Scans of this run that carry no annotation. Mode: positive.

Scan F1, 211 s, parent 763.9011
217.116:5 230.107:5 244.127:100 245.132:24 337.218:13 507.249:6 581.343:4 647.319:4 656.323:7

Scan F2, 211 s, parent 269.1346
111.104:5 150.056:4 197.117:9 228.923:4 243.111:3 253.202:2 269.134:100

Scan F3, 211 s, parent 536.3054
169.129:18 184.153:27 197.136:18 212.107:22 215.141:16 229.153:68 262.160:16 268.006:22 269.156:23 275.081:18 281.098:18 300.079:24 326.206:100 336.212:14 361.109:20 393.254:35 434.193:17 434.987:19 468.148:15 512.281:16 519.108:20 534.255:25

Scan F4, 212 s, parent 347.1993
120.080:6 150.053:5 171.147:100 172.152:15 188.064:5 189.101:4 195.112:4 199.141:64 200.149:12 217.132:4 235.106:13 285.120:5

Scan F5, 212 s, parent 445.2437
116.075:10 136.073:42 159.088:12 183.135:10 217.131:19 229.152:66 230.162:11 235.143:100 236.140:20 237.148:14 240.170:11 245.125:47 252.132:10 254.151:12 263.136:84 270.148:12 286.173:23 314.175:10 337.228:10 365.190:14 383.226:29 399.200:25

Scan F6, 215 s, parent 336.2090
86.097:30 120.080:67 121.084:14 126.053:9 132.101:100 133.103:7 171.149:66 195.111:14 196.114:6 197.131:5 199.141:30 200.141:9 217.132:19 245.129:12 246.127:5 279.167:17 294.177:7 296.191:5 297.196:7 314.182:21 315.193:6

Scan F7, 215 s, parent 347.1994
119.162:7 126.051:6 150.050:11 171.146:100 172.149:6 173.156:5 199.141:60 200.143:6 217.092:7 218.083:7 221.118:12 235.105:14 243.125:8 245.126:7 259.052:7 273.143:6 285.114:9 286.125:7 298.195:6 301.161:8 335.195:5 342.179:11

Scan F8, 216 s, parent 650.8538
167.082:9 173.126:9 183.145:15 201.122:27 213.090:8 230.112:100 231.117:16 233.123:8 241.173:6 246.131:7 263.143:7 300.190:25 303.139:8 337.190:10 337.227:8 338.228:7 360.200:7 365.216:16 463.258:27 594.329:8 595.341:10 648.350:12

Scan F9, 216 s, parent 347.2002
135.015:5 171.113:4 171.149:100 188.069:14 199.112:9 199.141:57 213.088:12 217.127:13 219.108:10 259.715:5 268.301:5 279.164:14 282.337:6 336.166:15 345.123:10

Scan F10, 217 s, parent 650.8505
173.121:18 202.129:20 212.094:27 213.084:25 214.088:17 230.112:100 231.112:23 245.128:43 252.167:18 290.180:17 300.151:17 300.187:23 337.222:28 360.207:19 363.132:17 363.207:28 375.099:17 399.200:18 454.217:17 463.215:19 463.253:47 640.191:19

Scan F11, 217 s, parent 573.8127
106.053:22 152.141:28 195.118:24 228.145:25 229.155:100 230.112:35 230.161:30 278.161:21 289.155:25 297.195:22 316.160:44 324.043:31 359.202:29 376.180:25 392.226:22 398.154:32 411.196:23 412.857:30 455.184:25 464.262:22 473.284:34 474.730:21

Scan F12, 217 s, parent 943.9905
120.080:85 185.098:77 226.111:63 229.153:100 247.161:89 359.190:58 397.170:70 442.197:58 454.245:59 473.263:66 489.268:62 508.779:75 527.266:79 545.267:81 548.701:64 575.592:82 579.289:69 602.283:70 643.936:62 650.281:67 775.844:58 894.774:63

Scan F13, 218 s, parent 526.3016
158.085:12 199.086:13 204.064:10 214.083:8 215.142:27 220.083:8 227.155:40 229.157:18 251.138:9 255.139:9 284.167:16 295.148:8 312.166:30 313.172:8 332.112:9 395.227:20 409.227:8 413.209:12 413.246:10 434.111:8 523.273:10 526.297:100

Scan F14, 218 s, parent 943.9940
198.120:8 213.113:12 217.143:10 242.019:10 288.204:14 300.107:9 300.138:11 341.163:9 347.114:10 417.170:13 430.199:8 435.687:10 509.280:10 527.270:11 527.308:11 550.268:11 656.354:8 806.455:8 827.234:9 852.467:11 893.478:9 943.999:100

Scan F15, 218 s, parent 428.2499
120.081:89 141.099:69 171.094:85 188.145:81 206.009:25 225.075:40 227.159:83 229.142:89 244.935:71 251.076:50 296.086:46 312.144:28 312.171:47 316.160:81 331.201:65 339.227:44 344.174:53 351.299:100 368.127:58 371.164:61 385.000:60 412.234:58

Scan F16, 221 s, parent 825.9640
181.912:21 229.149:16 244.883:17 245.891:24 249.140:19 264.092:17 294.169:23 302.142:24 345.162:23 402.104:19 460.220:27 466.180:21 511.317:41 522.160:19 523.272:18 550.662:17 577.276:18 666.133:23 667.220:19 679.291:23 694.994:26 825.970:100

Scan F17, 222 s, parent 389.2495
159.114:6 287.111:8 343.183:6 354.222:10 372.317:8 389.246:100

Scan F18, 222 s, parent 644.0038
155.070:81 164.084:88 167.122:81 176.106:98 209.138:63 217.129:93 222.097:66 230.112:100 242.147:59 244.126:85 263.138:56 279.152:64 310.004:66 314.173:58 328.980:69 339.230:86 368.088:76 376.070:73 429.220:86 504.921:75 581.262:68 641.312:66

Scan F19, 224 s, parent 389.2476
104.072:72 140.085:67 166.075:52 167.032:100 204.121:87 229.145:65 263.054:40 311.166:77 320.078:45 348.004:47 369.763:59 387.172:23

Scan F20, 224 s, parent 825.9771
148.057:66 201.143:53 217.134:54 226.073:41 229.154:100 245.111:44 310.134:38 315.919:45 331.211:38 335.901:55 375.177:55 436.080:47 449.905:49 471.921:67 488.212:40 502.222:49 530.250:41 586.333:51 597.949:57 693.935:45 713.961:43 791.334:44

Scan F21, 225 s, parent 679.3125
127.079:15 138.047:14 144.027:14 183.156:12 212.057:12 212.148:12 229.143:11 233.127:11 244.105:11 252.145:12 333.194:11 340.159:11 341.182:16 376.198:12 376.236:13 433.131:11 438.345:12 446.068:11 560.867:15 584.192:11 677.360:34 679.314:100

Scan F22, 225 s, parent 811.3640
183.153:28 185.092:18 240.153:18 243.080:28 245.115:18 296.086:19 337.146:21 339.780:19 347.118:23 356.191:18 386.155:18 395.100:22 421.142:28 448.278:20 481.140:32 498.299:21 537.338:24 561.221:21 561.263:19 663.197:24 798.435:19 811.354:100

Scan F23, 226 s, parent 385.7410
86.094:49 120.081:53 132.102:100 140.068:21 143.164:26 171.144:76 186.081:17 195.121:23 197.125:50 199.142:54 217.138:19 244.129:21 294.179:18 296.200:17 297.211:25 298.181:21 324.186:26 326.029:20 333.132:27 342.178:73 343.136:18 384.083:16

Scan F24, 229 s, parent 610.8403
119.083:20 124.045:20 142.052:21 195.074:71 212.102:18 230.108:100 245.131:19 253.080:24 292.121:18 382.177:40 399.213:20 420.231:26 446.267:36 473.265:65 481.241:33 495.266:26 496.254:34 532.320:25 533.295:19 594.342:27 608.256:20 610.845:46

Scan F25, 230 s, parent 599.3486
120.077:6 132.103:6 197.125:13 198.127:8 212.105:5 230.112:15 245.129:13 269.124:6 279.175:5 280.167:7 296.196:17 331.158:12 342.179:5 361.191:9 376.218:6 396.286:4 430.221:5 473.275:100 474.281:29 527.292:6 572.346:13 590.834:5

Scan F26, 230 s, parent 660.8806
120.073:15 126.052:14 141.060:12 197.127:35 199.095:18 227.103:37 229.119:37 242.149:13 296.195:20 326.170:15 342.185:14 344.181:100 395.265:39 396.264:33 445.167:13 455.258:14 472.295:16 503.261:16 536.291:14 554.322:13 583.301:13 585.323:12

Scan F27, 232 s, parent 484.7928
86.094:14 132.099:100 133.104:9 169.130:15 197.129:12 199.105:15 199.142:8 279.170:17 280.169:8 296.193:8 298.175:33 342.176:8 345.709:20 369.248:14 376.221:14 395.260:12 397.199:8 397.242:35 398.250:7 468.314:7 473.273:43 474.274:8

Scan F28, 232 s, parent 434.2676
98.054:19 117.061:10 132.098:64 169.135:25 197.129:39 217.129:18 245.131:14 279.175:16 294.175:10 295.183:27 295.687:17 296.193:100 297.200:36 342.189:22 343.181:19 367.270:18 368.268:10 393.236:17 395.185:10 395.265:92 396.261:15 397.257:10

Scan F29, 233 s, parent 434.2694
86.090:56 120.081:35 132.100:70 163.001:26 169.135:43 171.152:25 172.007:22 197.123:42 217.132:37 294.186:33 295.189:25 295.688:23 296.197:29 296.220:24 297.175:26 367.270:28 376.220:39 376.245:30 389.119:23 395.258:100 396.268:29 407.731:32

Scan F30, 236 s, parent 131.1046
95.086:46 113.963:14 131.107:100

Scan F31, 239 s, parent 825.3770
140.080:9 141.055:9 169.142:15 205.091:10 263.902:13 264.144:16 268.874:13 274.115:11 274.925:11 278.110:10 281.137:11 317.888:10 328.402:10 357.223:10 416.256:13 417.168:16 513.275:16 583.925:10 604.907:10 609.339:12 823.361:12 825.370:100

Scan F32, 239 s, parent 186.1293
85.065:8 95.019:4 99.064:10 123.955:8 127.091:7 128.064:7 128.107:10 145.080:11 145.100:9 163.008:6 163.088:4 163.115:100 164.116:6 167.148:6 180.030:5 181.099:5 181.123:7 186.130:57

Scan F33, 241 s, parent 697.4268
126.055:9 197.160:7 217.059:7 225.160:8 228.150:6 233.163:8 245.111:33 263.137:12 342.183:12 352.207:9 360.195:11 365.224:6 405.204:6 473.204:7 473.272:100 474.273:35 475.276:11 531.271:10 593.296:8 653.003:6 694.132:6 697.433:71

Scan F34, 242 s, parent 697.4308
217.137:15 279.142:7 313.120:8 344.171:8 360.181:7 376.217:12 392.668:9 395.219:11 419.189:7 422.688:11 463.209:7 467.215:13 473.271:100 474.279:18 475.163:7 475.282:7 489.202:14 581.350:7 606.324:7 607.300:8 652.254:11 697.428:47

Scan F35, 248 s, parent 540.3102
95.059:19 197.129:23 213.088:15 217.132:18 268.191:14 279.169:42 280.194:14 313.186:14 319.172:14 342.175:62 376.359:14 381.221:15 409.195:13 410.228:14 426.268:13 441.248:16 473.271:100 492.266:15 498.504:22 504.330:15 508.279:25 509.274:30

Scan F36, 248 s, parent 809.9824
195.112:4 217.132:7 245.125:5 279.166:7 308.197:6 342.185:5 343.189:5 376.223:14 473.274:100 474.279:28 475.273:7 537.295:4 638.350:7

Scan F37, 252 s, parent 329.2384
189.082:14 189.106:16 189.126:21 224.199:100 241.226:11 249.129:21 271.184:9 283.048:13 311.050:9 311.104:16 311.229:18 329.237:40

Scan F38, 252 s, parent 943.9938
164.913:7 199.091:8 244.125:9 274.934:8 279.170:8 344.173:19 345.181:7 375.204:8 382.982:12 395.255:10 396.141:7 448.148:8 472.318:8 474.300:9 489.183:7 544.050:11 566.008:8 661.228:8 845.374:8 862.466:7 941.466:12 943.998:100

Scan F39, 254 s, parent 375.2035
173.075:20 332.220:6 332.987:7 373.169:11 373.197:16 375.205:100

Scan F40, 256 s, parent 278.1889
187.117:62 221.112:87 233.124:71 248.893:100

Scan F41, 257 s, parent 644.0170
75.041:23 181.087:29 199.094:25 337.199:21 356.164:23 364.170:12 380.167:8 399.152:15 400.142:23 473.267:17 480.181:12 495.409:24 563.334:18 585.782:5 593.185:13 636.934:13 639.300:19 644.009:100

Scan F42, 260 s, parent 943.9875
153.056:7 215.144:7 250.140:8 254.150:9 281.108:5 371.177:7 453.215:5 455.210:6 473.280:5 541.283:6 567.401:4 606.249:6 645.271:6 670.343:7 768.792:9 825.370:6 831.006:4 845.680:13 852.968:7 940.989:7 942.474:6 943.992:100

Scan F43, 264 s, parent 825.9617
125.060:17 174.083:27 229.041:16 255.104:23 265.900:14 275.044:20 305.124:15 332.977:20 337.914:16 359.882:14 417.172:15 470.880:14 472.289:19 473.267:15 551.195:16 581.928:17 641.121:16 657.963:16 693.900:15 693.944:20 823.471:15 825.971:100

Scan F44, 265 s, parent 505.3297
229.154:7 244.116:3 271.165:9 332.897:8 487.249:6 490.081:5 503.187:7 503.678:5 505.330:100

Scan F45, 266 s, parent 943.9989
155.066:2 187.089:8 271.121:12 313.029:7 357.173:11 400.880:7 467.906:8 475.196:5 561.070:8 575.062:4 653.227:7 663.266:5 674.330:10 774.354:3 847.370:4 854.427:7 883.898:9 922.088:7 935.059:12 939.469:6 941.302:6 943.988:100

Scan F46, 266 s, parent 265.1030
173.150:12 187.171:2 260.107:2 265.102:100

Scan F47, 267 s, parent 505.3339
155.064:14 159.083:4 237.180:9 284.153:14 304.185:11 389.196:12 402.824:11 440.830:9 505.336:100

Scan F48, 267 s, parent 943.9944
205.103:8 231.123:9 245.132:7 273.056:10 282.813:8 304.179:8 331.158:10 436.134:8 456.857:13 483.227:8 536.308:11 545.728:9 649.158:7 696.343:10 760.426:6 767.345:10 829.391:9 845.284:12 910.944:7 941.309:8 941.428:6 943.985:100

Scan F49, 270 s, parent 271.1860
107.085:14 195.140:18 211.093:16 239.075:11 255.155:50 256.147:15 271.183:100

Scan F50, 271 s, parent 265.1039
85.093:12 224.037:9 259.117:6 259.973:7 265.104:100

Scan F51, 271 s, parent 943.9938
189.062:17 216.864:15 217.035:11 401.162:13 425.028:11 425.163:11 449.221:11 472.766:10 483.056:12 519.845:12 637.241:11 667.355:18 688.960:11 736.219:4 775.057:9 809.415:15 813.392:6 826.761:8 843.440:9 849.785:7 941.432:12 943.990:100

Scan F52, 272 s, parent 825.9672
99.043:17 125.054:14 197.107:11 243.896:37 245.896:19 262.882:15 263.905:32 264.895:16 312.207:18 445.243:13 450.912:14 451.310:15 457.272:13 555.408:23 561.941:25 579.916:32 580.953:16 581.854:11 677.977:15 736.964:12 748.996:13 825.968:100

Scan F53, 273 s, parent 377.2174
149.130:19 193.921:6 227.097:17 229.153:13 233.071:18 244.128:24 256.903:16 279.070:10 287.207:21 327.070:15 333.222:10 336.099:13 356.202:8 375.197:15 375.232:12 377.215:100

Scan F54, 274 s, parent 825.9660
101.057:11 155.056:11 176.039:15 209.081:13 227.920:15 245.888:9 248.867:8 266.922:9 299.932:11 317.104:20 358.915:16 411.938:13 449.884:8 460.225:8 467.911:10 471.902:9 577.975:13 579.943:8 690.950:7 761.862:11 805.055:8 825.964:100

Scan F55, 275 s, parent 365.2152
98.062:7 194.904:9 234.153:10 245.139:10 300.072:9 305.089:18 317.196:7 326.046:14 331.025:14 337.200:18 340.237:11 363.111:5 363.203:8 365.216:100

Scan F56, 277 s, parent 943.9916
84.046:14 141.057:11 205.107:13 232.183:6 262.837:7 376.896:11 383.164:10 385.900:12 439.307:7 449.214:6 492.936:6 616.401:8 662.831:10 680.353:4 682.952:5 795.451:6 799.460:5 824.419:6 885.025:5 906.903:7 941.476:8 943.997:100

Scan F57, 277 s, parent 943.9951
155.071:9 173.083:13 206.113:9 213.050:6 216.066:7 246.115:8 301.150:8 317.126:6 324.215:10 329.129:8 354.940:10 417.221:11 473.269:7 482.186:7 611.019:6 644.008:6 649.022:8 666.301:9 799.125:8 854.134:10 942.458:6 944.000:100

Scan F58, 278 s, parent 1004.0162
125.062:16 173.076:8 257.135:7 310.119:11 349.961:17 377.221:9 410.884:10 425.190:20 508.300:10 526.012:15 649.283:15 663.302:7 717.365:17 787.560:8 851.028:11 893.970:7 943.982:100 944.993:26 966.067:17 987.032:17 996.445:10 1002.495:21

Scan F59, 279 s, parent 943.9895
127.038:13 173.083:12 192.939:5 199.066:10 235.114:12 242.968:14 279.131:12 339.087:6 381.172:9 420.737:4 438.883:4 471.846:8 537.823:12 565.016:9 640.801:11 641.006:12 648.671:11 659.200:6 726.905:7 925.009:4 941.509:8 943.990:100

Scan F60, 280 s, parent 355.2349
112.075:25 124.073:48 159.101:28 159.118:32 162.026:22 185.105:22 185.132:54 208.219:7 209.129:100 210.128:18 228.141:9 230.134:23 230.157:11 270.180:94 271.196:15 293.067:14 316.023:21 344.166:12 353.218:15

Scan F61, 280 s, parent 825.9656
97.028:15 143.936:12 155.071:14 158.088:11 305.218:7 317.208:9 321.178:10 321.935:16 333.158:11 345.083:11 353.950:8 431.937:13 470.899:9 497.232:21 535.147:8 583.908:8 599.325:7 616.684:15 693.944:8 763.712:15 822.038:8 825.963:100

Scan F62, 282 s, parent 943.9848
95.051:8 141.020:7 163.058:7 173.083:8 196.074:8 219.158:6 241.021:8 241.176:8 257.220:8 275.250:13 297.253:7 306.120:8 411.381:7 423.368:16 424.353:7 427.252:7 441.369:14 442.378:12 572.204:6 588.313:7 635.422:10 943.985:100

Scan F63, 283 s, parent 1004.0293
120.081:27 155.073:22 189.089:25 218.080:20 253.134:20 262.164:25 295.978:19 301.135:28 311.143:31 344.111:20 346.113:22 472.259:26 626.240:20 629.338:20 738.466:20 753.417:23 852.450:21 928.748:25 943.935:26 943.990:100 945.013:56 984.461:27

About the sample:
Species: Staphylococcus aureus
Instrument: maXis
This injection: material: bacterial isolate extract; clinical group: atopic dermatitis; extract: ethyl acetate/methanol 50/50, SPE Oasis HLB
Title: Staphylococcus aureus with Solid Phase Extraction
